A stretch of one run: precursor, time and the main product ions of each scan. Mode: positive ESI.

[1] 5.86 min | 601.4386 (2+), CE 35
strong (>30%): 173.4636 133.0856 177.1120
medium (5-30%): 416.2568 173.4545 417.2576 134.0888 1129.2180 620.1857 790.4708 292.7685 199.7758 146.6154 143.7739 150.7258 123.8392 110.7896 114.8994 116.4982 112.1633

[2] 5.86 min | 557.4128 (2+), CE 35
strong (>30%): 173.4577 133.0855 147.3634 147.3525 177.1118
medium (5-30%): 173.4668 373.2332 147.3429 559.3795 276.1493 529.0228 541.4258 403.3616 697.0394 147.3337 147.3152 343.6169 147.3821 147.3713 162.6076 160.3015 154.5967 130.9641 141.6227 108.5940 124.7515 122.0821 109.0679 116.6158 112.6503

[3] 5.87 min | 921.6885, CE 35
strong (>30%): 921.6961 133.0856 675.7396 321.3958 455.7682 415.3072 813.8265 329.8137 319.9240 178.8705 413.4961
medium (5-30%): 128.8811 104.9356

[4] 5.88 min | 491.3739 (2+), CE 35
strong (>30%): 173.4618 133.0855
medium (5-30%): 177.1115 221.1384 362.7219 384.2358 963.3219 395.5150 220.9335 765.0376 288.9219 173.1525 298.6100 667.7547 210.5341 183.5740 124.0801 146.0930 105.5197 131.9284 137.9857 98.8924 98.8891 103.1908
weak (<5%): 98.0191

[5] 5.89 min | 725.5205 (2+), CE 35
strong (>30%): 133.0855 173.4657 173.4558 177.1118
medium (5-30%): 221.1380 727.0270 134.0889 1128.6821 962.5886 718.0021 1023.9464 184.0722 629.7782 806.4328 804.3471 443.6661 580.7371 251.6648 305.4279 398.4459 265.1641 154.6940 221.6386 304.1313 282.0624 216.7900 151.7767 162.2995 150.5710 142.1960 145.0708

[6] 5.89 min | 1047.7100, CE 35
strong (>30%): 582.2917 564.2814
medium (5-30%): 120.0805 207.1131 971.4833 424.7437 458.4321 300.1349 628.8181 436.2439 293.0134 280.1902 229.1581 152.0607

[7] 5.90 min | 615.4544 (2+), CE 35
strong (>30%): 173.4650 147.3574 173.4556 617.5951 133.0855 617.4605 147.3669 177.1116 147.3382 576.1491
medium (5-30%): 508.5597 134.0892 147.3277 470.3941 438.9314 278.8995 147.3465 147.3776 242.1185 115.0384 115.2037 119.9386 119.4630 133.8172 128.5108 116.0911

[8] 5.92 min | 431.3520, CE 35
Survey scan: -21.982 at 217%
strong (>30%): 167.0699 164.9202 431.3531 294.8779 151.0757 225.2239 169.8200 69.9884 71.9922 398.0152

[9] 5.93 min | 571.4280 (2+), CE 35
strong (>30%): 173.4647 133.0854 173.4558 555.4368 177.1117
medium (5-30%): 573.3629 373.2330 134.0891 327.2000 727.9324 222.1403 567.8090 371.2267 179.1161 1062.8690 926.2489 641.3313 423.3705 736.9036 174.1644 173.4496 686.3356 142.8222 131.9292 131.0699 173.4301 146.1577 109.8523

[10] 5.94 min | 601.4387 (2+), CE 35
strong (>30%): 173.4599 133.0854
medium (5-30%): 327.2721 326.2679 417.2589 295.3103 626.2735 203.8028 243.1509 162.4233 761.1200 221.1377 178.1147 808.7890 396.3875 265.4737 193.9478 154.5096 170.7783 134.8564 151.9481 134.7813 142.2518 110.3740

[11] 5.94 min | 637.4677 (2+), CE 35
strong (>30%): 173.4631 147.3533 147.3638
medium (5-30%): 133.0855 639.4989 630.4579 639.3693 147.3426 147.3736 871.3334 457.9793 526.7195 327.9720 555.6187 147.3345 973.0980 167.6558 396.2064 406.7367 145.2267 151.1893 119.4268 134.7421 155.9301 162.0367 186.7165 151.4278 114.7968

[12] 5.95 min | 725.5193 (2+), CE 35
strong (>30%): 173.4584 133.0855 177.1117
medium (5-30%): 173.4679 221.1381 1170.8477 1249.5254 353.2174 1367.3286 938.0282 628.4451 199.1256 711.9626 771.4745 742.9216 705.7038 243.1516 334.5080 131.9671 185.7681 132.5467 146.2383

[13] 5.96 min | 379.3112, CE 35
strong (>30%): 379.3112
medium (5-30%): 211.1228 358.3787 62.9031

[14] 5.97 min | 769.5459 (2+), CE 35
strong (>30%): 133.0858 173.4562 173.4664 177.1121 221.1384 769.5477
medium (5-30%): 809.1296 265.1649 341.3405 570.8761 1048.6379 1063.5289 223.6145 353.2176 528.1741 618.7417 210.6979 292.6096 141.4414 378.2545 190.3115 328.2179 314.8714 250.9918 180.1647 196.4618 253.2175 130.1910 134.1307 160.3819 151.5870 149.2889 130.0287

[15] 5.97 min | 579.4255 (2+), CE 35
strong (>30%): 173.4647 133.0855 177.1116 173.4550 221.1378
medium (5-30%): 199.1252 535.5228 370.4911 190.3634 265.1651 832.6416 648.7141 964.6933 209.9486 194.6019 377.9197 395.4450 179.3011 182.2050 146.0338 201.3967 180.0341 120.3058 123.3211

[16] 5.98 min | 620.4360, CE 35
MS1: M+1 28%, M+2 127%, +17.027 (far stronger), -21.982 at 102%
strong (>30%): 620.4401 133.0856
medium (5-30%): 89.0594 277.2156 603.4094 227.2003 374.4453 599.3704 177.1117 158.9241 406.8557 191.8465

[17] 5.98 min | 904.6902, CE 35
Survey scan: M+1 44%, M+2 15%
strong (>30%): 779.0363 278.9729 601.0512 380.9663 848.7357 266.0129 230.8470 404.3696 409.0010 176.1069 338.2570 134.0205 96.8913 115.0187 109.8451

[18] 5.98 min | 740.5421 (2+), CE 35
strong (>30%): 551.5026
medium (5-30%): 173.4609
weak (<5%): 133.0855 299.2573 1059.9994 438.8780 507.5361 728.6053 228.1851 712.9983 568.6963 145.3196 286.3556 137.0482 673.9777 229.1343 241.2413 177.1111 132.0220 190.7429 144.2526 130.9320 136.1876

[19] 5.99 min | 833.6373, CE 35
strong (>30%): 89.0595 184.0732 833.6450 133.0856 433.1176 177.1115 526.5223 370.3178 545.0058 463.3298 269.1521 320.8741 454.3919 411.0285 786.2416 148.0329 131.1525 134.0126 143.0509 124.0171

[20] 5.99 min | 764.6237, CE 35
strong (>30%): 217.1543 648.5317 86.0962 531.4538 747.5990 231.1698 485.6554 689.3282
medium (5-30%): 245.7581 294.8910 292.2235 126.8692 135.8520 97.0902 112.9203

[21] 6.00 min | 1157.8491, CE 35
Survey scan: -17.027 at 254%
strong (>30%): 661.3915 643.3808
medium (5-30%): 521.4322 625.3735 361.9698 772.6498 749.2162 252.2973 573.3492 366.3829 347.7055 154.9403 109.1318 113.9723 136.0755 120.0370

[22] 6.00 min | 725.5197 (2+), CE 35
strong (>30%): 173.4569 133.0855 173.4658 177.1117
medium (5-30%): 727.0201 173.4506 221.1376 134.0890 173.4717 607.4321 453.0799 718.0098 401.5720 504.4279 355.2359 178.1153 280.2831 290.5894 197.2314 167.7631 167.3271 128.0489 183.5001 147.4543 139.1273

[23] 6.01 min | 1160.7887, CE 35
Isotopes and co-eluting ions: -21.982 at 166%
strong (>30%): 1160.7898
medium (5-30%): 1013.7268
weak (<5%): 654.5170 1142.7805 973.0774 900.6268 433.3058 505.7491 486.3148 311.0316 335.8954 322.7354 152.1121 144.1471 156.8581 128.9796 126.9158 107.8860 133.9452 114.0384

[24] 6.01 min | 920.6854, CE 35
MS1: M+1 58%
strong (>30%): 133.0856 728.7190 495.5677 162.0120 745.1979 272.1896 245.2560 126.9541 108.9250 110.1368 107.9177

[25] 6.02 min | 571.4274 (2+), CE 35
strong (>30%): 173.4587 133.0855
medium (5-30%): 555.4352 573.3638 177.1118 173.4678 134.0889 373.2318 573.4339 585.3980 225.2757 938.0928 221.1379 377.8921
weak (<5%): 340.9222 156.4414 200.1275 129.7808 109.1040 190.7074 126.5147 117.8926 111.7469 109.1369

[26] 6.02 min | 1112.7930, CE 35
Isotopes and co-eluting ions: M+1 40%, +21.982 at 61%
strong (>30%): 661.3886 643.3795 629.3645 348.7906
medium (5-30%): 162.0773 159.1346 133.9238 106.0990 118.8670 110.1322

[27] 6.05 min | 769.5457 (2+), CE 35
strong (>30%): 173.4613 133.0855 177.1118
medium (5-30%): 221.1377 761.5330 341.3421 1345.9590 131.0699 1213.8756 199.1246 1517.2119 385.3658 1125.8235 1464.9910 291.8507 178.1595 333.7833 183.0341 191.8164 150.2274 146.4674
weak (<5%): 136.0102

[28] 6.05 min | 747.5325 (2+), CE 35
strong (>30%): 173.4648 173.4553 133.0855 177.1118
medium (5-30%): 749.5471 749.0380 221.1386 1320.9594 459.6501 532.4512 619.7727 1455.0770 650.5235 303.8046 134.0888 210.4669 352.8537 178.1143 212.7616 170.5484 168.0010 129.3739 149.7678 144.2991 148.8268

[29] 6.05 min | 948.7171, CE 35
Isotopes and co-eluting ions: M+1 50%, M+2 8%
strong (>30%): 133.0855 932.6939 800.3204 160.9519 175.9216 205.1738 244.7800 172.1390 166.0024 111.0769 133.8671
medium (5-30%): 109.8884

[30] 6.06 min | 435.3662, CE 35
strong (>30%): 133.0852 83.0853 97.9292 66.9318 199.2154 132.0688 73.0244

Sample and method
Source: Homo sapiens
Instrument: Obitrap ID-X Tribrid
Sample: decomposition stage: Skeletonised; method: reversed-phase C18, positive ESI, lipidomics; clinical group: deceased body donor; time: 219 days post-mortem; material: tibial bone
Study: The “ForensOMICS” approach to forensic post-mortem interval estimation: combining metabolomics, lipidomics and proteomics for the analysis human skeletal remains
